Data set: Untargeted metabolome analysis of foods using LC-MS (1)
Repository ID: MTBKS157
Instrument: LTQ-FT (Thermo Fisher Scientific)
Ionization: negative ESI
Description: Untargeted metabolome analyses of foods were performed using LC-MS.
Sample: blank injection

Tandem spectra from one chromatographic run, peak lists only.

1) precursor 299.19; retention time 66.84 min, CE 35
Mass  RelativeIntensity
281.15  100
237.15  54
263.20  29
255.17  23
283.24  15
253.21  12
282.39  5
211.33  4
254.02  4
136.92  4
219.00  3
227.38  3
225.19  3
213.34  3
263.94  3
262.06  3
271.06  3
176.87  2
201.02  2
122.87  2
185.38  2
171.09  1
221.17  1
269.17  1
226.18  1
134.94  1
129.28  1
132.87  1

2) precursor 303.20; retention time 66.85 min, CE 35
Mass  RelativeIntensity
285.17  100
287.45  4
256.95  3
267.07  1
258.08  1
303.02  1
241.20  1
259.27  1

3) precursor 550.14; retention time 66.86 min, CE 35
Mass  RelativeIntensity
454.29  100
514.16  55
219.96  46
444.04  18
504.18  17
503.26  15
532.11  15
201.92  13
481.81  9
494.33  8
512.43  7
529.22  7
451.28  5
339.33  5
495.84  5
342.15  5
506.02  5
348.95  4
403.31  4
274.18  4
531.25  3
412.36  3
460.07  3
550.06  2
448.49  2
298.70  2
281.06  2
372.46  1

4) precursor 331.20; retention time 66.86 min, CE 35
Mass  RelativeIntensity
313.31  100
295.31  21
269.36  3
235.08  3
315.15  3
285.11  2
287.23  1
261.71  1
262.89  1
216.94  1
251.48  1
194.37  1
146.88  1
303.81  1
272.92  1
271.13  1

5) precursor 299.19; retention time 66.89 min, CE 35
Mass  RelativeIntensity
281.25  100
237.16  58
263.23  40
283.13  37
253.23  17
255.26  17
211.10  12
263.92  6
271.08  5
221.29  4
227.03  4
261.84  3
213.43  3
254.06  3
215.24  2
238.27  2
136.99  2
201.12  2
209.09  2
282.11  2
141.40  2
199.32  2
184.07  2
239.16  2
185.22  2
223.91  1
218.80  1
219.47  1

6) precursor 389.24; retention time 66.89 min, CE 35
Mass  RelativeIntensity
371.28  100
343.34  45
353.35  21
345.20  18
373.41  17
293.12  16
315.32  16
273.15  12
327.34  12
372.19  11
356.30  10
219.14  8
275.28  8
257.48  6
374.95  6
388.92  6
309.10  5
379.39  5
277.17  5
318.25  5
261.24  5
355.22  5
287.33  4
267.10  4
321.57  4
329.29  4
247.03  4
359.84  4

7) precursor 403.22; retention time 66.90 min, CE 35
Mass  RelativeIntensity
357.08  100
385.20  72
389.20  29
359.13  29
261.16  26
349.37  21
303.45  18
339.22  17
299.22  16
387.81  15
343.17  14
345.13  14
367.23  13
403.00  11
387.09  10
325.40  10
287.25  10
225.11  9
372.67  9
311.37  9
218.79  9
331.11  9
273.24  9
241.36  8
317.37  8
289.03  8
334.94  8
205.08  8

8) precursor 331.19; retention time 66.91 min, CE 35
Mass  RelativeIntensity
313.20  100
295.25  20
234.98  6
285.12  4
287.15  4
269.30  3
297.38  3
281.30  2
271.46  2
251.28  2
237.33  1
146.91  1
262.86  1
315.33  1
303.69  1

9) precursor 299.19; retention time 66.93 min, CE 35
Mass  RelativeIntensity
281.29  100
237.27  38
282.98  35
255.29  29
253.27  27
263.20  26
271.31  6
239.02  6
264.04  6
125.03  5
227.40  4
153.23  3
96.97  3
222.97  3
232.06  3
252.61  3
261.97  3
225.13  2
284.11  2
272.23  2
183.00  2
173.31  2
185.14  2
254.64  2
167.22  2
129.27  2
112.82  2
204.00  2

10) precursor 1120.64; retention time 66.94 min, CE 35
Mass  RelativeIntensity
992.09  100
1006.38  63
1073.60  46
1024.90  24
1101.52  18
1100.23  17

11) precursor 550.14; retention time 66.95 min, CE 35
Mass  RelativeIntensity
531.66  100
454.25  94
219.91  53
514.46  40
513.75  24
201.85  19
505.58  17
520.56  14
506.73  11
532.58  10
257.77  10
465.52  9
194.08  9
478.32  8
463.30  8
274.06  7
376.35  7
217.86  7
408.36  5
503.96  5
246.02  4
457.40  4
223.03  4
238.07  4
300.10  3
295.32  3
412.03  3
343.50  3

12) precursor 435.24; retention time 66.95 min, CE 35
Mass  RelativeIntensity
416.99  100
389.06  48
391.14  29
305.04  27
321.03  23
281.07  21
386.84  21
353.40  20
323.18  19
320.27  17
371.28  17
339.41  13
390.09  12
393.42  11
399.65  11
367.17  11
351.05  11
295.35  11
361.71  10
184.89  10
417.97  10
277.42  9
317.40  9
279.87  8
337.24  7
286.17  6
361.09  5
338.21  5

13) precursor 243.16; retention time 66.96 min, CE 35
Mass  RelativeIntensity
181.10  100
225.11  41
199.17  15
225.86  15
227.21  7
197.26  5
184.94  3
179.15  2
183.10  2
207.18  2
138.91  2
114.86  2
195.13  2
207.98  2
131.12  2
175.03  1
201.08  1

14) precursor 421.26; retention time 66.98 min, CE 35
Mass  RelativeIntensity
403.27  100
357.37  85
375.11  44
385.20  37
325.37  30
339.21  26
386.23  25
377.36  19
349.09  18
359.35  16
160.94  13
139.14  11
337.24  10
307.03  8
238.03  7
347.67  7
391.00  7
403.98  7
352.93  6
158.92  6
383.25  6
271.30  5
362.99  5
375.81  5
277.36  5
243.15  4
182.02  4
241.15  4

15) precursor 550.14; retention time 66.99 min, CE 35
Mass  RelativeIntensity
454.34  100
514.18  78
219.87  71
504.05  28
513.54  25
527.24  18
505.80  17
531.53  14
540.40  10
532.44  8
515.29  8
460.24  7
364.45  7
512.21  7
495.53  6
300.27  6
476.20  6
487.15  6
435.28  5
201.90  5
417.00  5
304.06  5
210.10  5
183.88  4
339.40  4
352.31  4
506.50  4
394.20  3

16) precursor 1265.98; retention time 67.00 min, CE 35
Mass  RelativeIntensity
1006.13  100
1105.97  82
1221.76  74

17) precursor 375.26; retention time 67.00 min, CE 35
Mass  RelativeIntensity
357.37  100
339.32  21
341.44  16
307.25  13
343.22  10
331.89  9
249.07  8
317.35  8
329.08  8
356.39  7
359.33  7
267.15  6
275.27  5
311.19  5
358.27  5
331.06  4
330.17  4
362.90  4
315.29  4
325.35  4
301.31  4
137.06  3
203.29  3
217.13  3
166.82  3
340.18  3
186.60  2
169.23  2

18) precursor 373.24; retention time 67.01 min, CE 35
Mass  RelativeIntensity
355.19  100
327.33  15
337.29  14
329.07  9
357.23  7
339.38  7
258.96  4
273.11  4
328.20  4
341.26  3
287.32  3
310.47  3
231.10  2
353.34  2
227.34  2
142.95  2
356.00  2
294.23  2
243.14  2
232.79  1
312.22  1
321.19  1
313.44  1
217.29  1
367.34  1
229.26  1
173.04  1

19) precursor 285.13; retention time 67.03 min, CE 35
Mass  RelativeIntensity
267.18  100
241.13  37
268.03  13
269.20  12
223.34  9
171.06  9
257.12  8
255.00  6
249.22  4
155.25  3
174.92  3
251.38  3
191.32  2
130.00  2
225.20  2
241.78  2
209.32  2
243.10  2
181.31  1
130.97  1
239.44  1
152.91  1

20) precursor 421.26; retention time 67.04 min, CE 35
Mass  RelativeIntensity
357.43  100
403.03  78
339.21  49
375.00  44
385.50  34
386.19  33
377.31  23
325.65  17
375.62  17
383.22  17
288.32  17
335.52  16
235.27  16
307.37  12
195.07  12
404.87  12
276.44  10
318.43  9
255.47  9
348.01  8
238.91  8
372.81  7
135.03  7
147.74  7
361.32  6
379.09  6
399.37  6
359.48  6

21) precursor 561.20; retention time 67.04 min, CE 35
Mass  RelativeIntensity
543.07  100
515.17  62
523.39  33
525.22  28
442.46  18
409.46  18
519.60  17
465.20  17
517.44  16
506.14  15
552.13  14
506.97  13
447.31  12
537.95  11
472.27  10
208.15  8
357.23  8
497.41  8
414.26  8
493.27  8
417.02  7
538.72  7
544.68  7
504.44  7
472.88  6
499.64  6
281.22  6
407.04  6

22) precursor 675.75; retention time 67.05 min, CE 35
Mass  RelativeIntensity
657.16  100
523.51  78
310.41  65
666.23  61
600.11  58
640.46  57
631.25  46
658.63  45
629.28  41
657.81  39
647.94  34
638.42  29
344.94  25
629.95  21
253.09  17
429.07  16
473.61  16
423.55  15
459.31  15
495.23  15
591.00  14
476.57  14
579.23  13
619.16  12
603.50  10
436.22  10
652.38  10
302.01  10

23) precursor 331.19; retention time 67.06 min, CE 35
Mass  RelativeIntensity
313.31  100
295.35  16
234.94  5
285.17  4
287.15  1
297.32  1
268.56  1
293.41  1
269.29  1

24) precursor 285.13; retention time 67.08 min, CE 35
Mass  RelativeIntensity
267.19  100
241.21  43
269.33  19
268.39  12
239.32  6
223.21  5
249.14  5
171.15  5
215.00  2
257.38  2
167.23  2
212.05  2
123.75  2
183.23  2
247.61  2
242.99  2
265.06  2
225.17  1
164.63  1
258.28  1
236.14  1
124.94  1

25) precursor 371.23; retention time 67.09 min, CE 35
Mass  RelativeIntensity
353.30  100
327.28  11
335.26  5
325.22  5
299.20  5
355.44  5
311.20  4
297.29  4
354.73  3
292.31  3
309.43  3
347.15  3
317.24  3
283.40  3
257.33  2
275.13  2
336.28  2
333.06  2
303.18  2
337.42  2
241.58  2
308.61  2
329.37  2
334.17  1
269.23  1
323.20  1
171.13  1
265.32  1

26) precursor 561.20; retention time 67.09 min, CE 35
Mass  RelativeIntensity
515.25  100
542.84  79
543.69  43
488.57  37
237.00  36
457.57  30
525.13  30
551.87  28
527.14  27
403.37  23
469.12  21
370.79  20
260.97  18
312.30  16
217.97  16
514.44  16
500.56  15
473.32  14
486.95  13
446.28  12
501.24  10
373.36  10
501.93  10
315.14  10
498.90  10
471.46  9
460.41  9
515.93  9

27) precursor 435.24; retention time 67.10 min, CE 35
Mass  RelativeIntensity
417.06  100
389.00  72
353.43  56
321.35  48
399.17  41
408.54  37
400.06  33
390.02  28
371.31  27
402.69  27
359.53  26
366.97  22
335.34  19
182.73  18
345.00  18
122.97  15
305.08  15
295.31  13
322.10  13
394.28  12
241.24  11
237.81  10
425.65  9
255.33  8
166.78  8
154.99  7
392.04  7
143.06  7

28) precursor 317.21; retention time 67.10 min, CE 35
Mass  RelativeIntensity
299.25  100
271.00  6
273.06  5
146.92  2
219.16  1
300.09  1
280.84  1
301.40  1

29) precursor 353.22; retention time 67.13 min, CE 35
Mass  RelativeIntensity
335.36  100
337.29  11
309.30  10
259.24  9
257.23  5
295.35  4
297.36  3
319.24  3
285.26  3
241.19  3
310.13  2
279.37  2
307.25  2
317.03  2
197.15  2
250.96  2
321.43  2
255.60  2
266.91  2
316.06  2
283.00  1
225.12  1
311.45  1
139.83  1
336.33  1
338.22  1
338.99  1

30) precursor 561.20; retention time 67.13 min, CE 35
Mass  RelativeIntensity
515.18  100
542.74  85
537.74  19
517.19  18
414.22  12
499.55  11
373.21  10
395.04  10
465.44  9
514.21  8
516.42  7
525.66  7
498.13  6
330.83  6
543.61  5
471.21  5
242.92  5
488.88  5
522.90  4
546.45  4
309.32  3
391.12  3
350.96  3
538.86  3
260.83  3
552.14  3
473.63  3
202.36  2

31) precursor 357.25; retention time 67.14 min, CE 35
Mass  RelativeIntensity
339.31  100
341.35  16
310.93  6
323.29  6
313.08  5
285.36  3
340.29  3
325.24  3
299.19  2
297.02  2
263.36  2
227.11  2
215.34  2
333.86  2
257.23  2
321.25  2
282.99  2
301.29  2
171.24  2
243.37  1
271.23  1
287.42  1
255.29  1
173.06  1
262.44  1
357.24  1

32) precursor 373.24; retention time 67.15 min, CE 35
Mass  RelativeIntensity
355.26  100
337.33  20
327.14  19
357.05  8
301.38  7
339.44  7
329.00  5
299.21  4
283.29  4
338.09  3
226.98  3
146.81  3
187.20  2
315.15  2
251.53  2
279.45  2
273.15  2
249.14  2
294.45  2
269.34  2
247.23  2
335.04  2
255.20  1
171.27  1
113.02  1
201.18  1
309.51  1
346.08  1

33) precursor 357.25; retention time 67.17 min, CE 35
Mass  RelativeIntensity
339.31  100
341.31  14
311.21  7
323.26  7
312.86  6
297.28  5
313.54  5
295.16  3
229.01  3
285.19  3
340.32  3
321.75  3
271.35  3
320.47  2
300.04  2
215.09  2
257.19  2
201.18  2
225.22  2
213.13  2
315.27  2
299.14  2
157.14  1
349.15  1
226.95  1
153.20  1

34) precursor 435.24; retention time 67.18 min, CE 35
Mass  RelativeIntensity
417.03  100
389.02  67
398.48  37
339.36  30
390.97  28
304.91  24
413.48  24
353.15  23
370.60  20
352.31  16
407.21  15
399.69  14
367.13  13
190.15  11
400.41  10
341.56  9
295.32  9
261.29  9
326.15  9
417.84  8
357.29  7
167.07  6
255.29  6
271.32  5
379.30  5
432.89  5
371.40  5
165.32  5

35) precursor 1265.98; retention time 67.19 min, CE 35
Mass  RelativeIntensity
1106.03  100
1223.16  84
1006.21  42
604.34  29
1122.01  28

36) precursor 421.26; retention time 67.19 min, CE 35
Mass  RelativeIntensity
403.24  100
357.37  90
375.30  59
386.24  49
374.63  43
325.21  37
378.98  34
412.16  31
339.42  30
301.42  22
353.09  17
404.18  14
385.36  12
366.31  12
336.92  11
157.10  11
333.35  10
283.33  9
341.21  9
173.13  9
179.11  8
226.07  8
299.23  7
363.58  7
384.25  7
307.17  7
224.91  7
361.28  6

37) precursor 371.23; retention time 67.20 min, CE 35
Mass  RelativeIntensity
353.27  100
335.38  8
325.24  7
355.52  5
327.36  4
298.86  3
326.74  3
231.40  3
285.24  3
313.36  3
317.34  2
221.26  2
339.26  2
257.47  2
361.96  2
195.21  2
171.24  1
271.07  1
243.01  1
201.21  1
197.27  1
333.10  1
199.20  1
308.98  1
216.00  1
215.11  1
173.05  1
328.04  1

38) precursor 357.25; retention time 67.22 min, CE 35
Mass  RelativeIntensity
339.31  100
341.27  13
311.13  10
313.30  5
297.21  4
323.34  4
285.30  4
203.17  3
299.51  3
227.25  3
255.17  2
213.32  2
321.09  2
184.89  2
289.48  2
322.03  2
261.18  2
267.19  2
265.16  2
353.43  1
243.10  1
343.09  1
314.09  1
199.19  1
325.36  1
257.20  1
256.38  1

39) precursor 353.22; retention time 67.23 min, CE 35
Mass  RelativeIntensity
335.34  100
337.37  18
259.31  9
317.23  9
309.12  7
307.17  7
255.25  6
312.24  4
272.14  4
229.31  4
242.96  3
293.26  3
261.04  3
316.04  3
321.69  3
338.16  2
295.30  2
269.44  2
198.99  2
215.30  2
237.21  2
334.67  2
336.55  2
257.33  2
183.07  2
161.00  2
166.64  2
275.27  2

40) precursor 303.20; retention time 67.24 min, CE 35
Mass  RelativeIntensity
285.29  100
267.21  2
287.23  2
241.03  2
259.23  2
223.21  1

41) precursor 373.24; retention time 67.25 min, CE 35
Mass  RelativeIntensity
355.30  100
327.19  18
337.31  11
357.07  9
329.19  5
293.39  4
328.29  4
203.24  4
339.31  3
157.20  3
304.90  3
315.22  3
357.67  3
245.05  3
213.14  2
273.47  2
309.38  2
301.54  2
269.32  2
338.33  2
217.28  1
353.36  1
228.14  1
146.94  1
321.04  1
231.31  1
287.45  1
313.47  1

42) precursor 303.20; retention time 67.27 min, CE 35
Mass  RelativeIntensity
285.20  100
268.05  2
259.22  2
287.17  2
223.28  1
257.06  1

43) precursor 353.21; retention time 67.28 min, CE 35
Mass  RelativeIntensity
335.29  100
337.23  12
259.32  10
317.15  6
307.43  5
309.29  5
283.45  3
241.25  3
317.78  3
267.17  2
183.14  2
297.35  2
284.17  2
273.93  1
278.48  1
338.52  1
210.93  1
326.28  1
237.38  1
263.00  1
295.20  1
157.01  1

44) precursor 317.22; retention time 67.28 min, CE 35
Mass  RelativeIntensity
299.40  100
146.98  38
255.16  16
270.90  15
301.40  12
257.08  8

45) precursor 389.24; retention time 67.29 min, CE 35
Mass  RelativeIntensity
371.33  100
343.21  43
345.10  25
293.12  16
353.53  13
273.40  11
372.44  10
232.94  8
327.32  8
261.41  6
219.06  6
317.81  5
354.26  5
289.42  5
347.23  5
315.21  4
237.24  4
247.16  3
275.40  3
352.20  3
243.04  3
355.87  3
277.26  3
346.00  3
357.42  2
176.55  2
303.11  2
278.29  2

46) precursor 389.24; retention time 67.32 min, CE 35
Mass  RelativeIntensity
343.11  100
371.34  99
372.15  22
380.25  20
353.19  19
247.19  17
346.23  16
261.11  14
201.28  13
309.23  13
143.24  13
303.43  12
293.17  12
347.15  11
255.34  10
214.95  10
300.98  10
327.20  10
315.14  9
373.20  9
158.87  9
229.20  7
349.34  6
289.28  6
218.78  6
345.43  5
275.26  5
287.30  5

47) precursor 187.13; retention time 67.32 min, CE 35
Mass  RelativeIntensity
58.85  100
169.00  60
142.96  49
171.09  12
141.09  11
125.02  10
166.95  5
130.86  4
155.25  4
86.84  4
83.08  4
108.85  3
79.26  3
71.05  3
158.95  2
93.06  2

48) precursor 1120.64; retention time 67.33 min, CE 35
Mass  RelativeIntensity
1033.28  100
1088.14  28
1090.42  27
1101.88  24
1055.60  23
1073.85  19
780.02  17
1076.13  16
1077.77  8

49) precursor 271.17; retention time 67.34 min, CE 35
Mass  RelativeIntensity
227.18  100
253.12  82
255.25  37
225.19  26
235.20  13
243.11  8
209.22  8
213.24  6
229.11  6
93.09  5
97.09  4
211.11  4
223.04  3
199.24  3
211.84  2
169.40  2
165.04  2
129.11  2
254.00  2
121.91  2
167.25  2
232.98  2
140.72  2
127.09  2
255.95  2
238.91  1
207.29  1
80.99  1

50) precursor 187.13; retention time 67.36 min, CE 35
Mass  RelativeIntensity
58.84  100
169.08  41
142.99  40
125.11  14
140.96  12
110.78  10
86.81  5
126.71  5
129.81  4
159.37  4
115.21  4
145.86  3
94.97  3
151.25  3
167.15  2
76.69  2

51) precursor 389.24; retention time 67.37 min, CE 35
Mass  RelativeIntensity
371.30  100
343.29  43
353.39  41
275.30  19
289.20  17
341.24  14
313.14  13
342.62  11
356.51  10
327.43  10
372.11  8
160.98  8
309.38  8
261.09  8
219.03  7
347.21  7
380.46  7
143.89  7
333.48  6
285.31  6
304.17  6
317.12  6
245.10  6
345.32  6
315.50  6
339.39  5
361.15  5
139.13  5
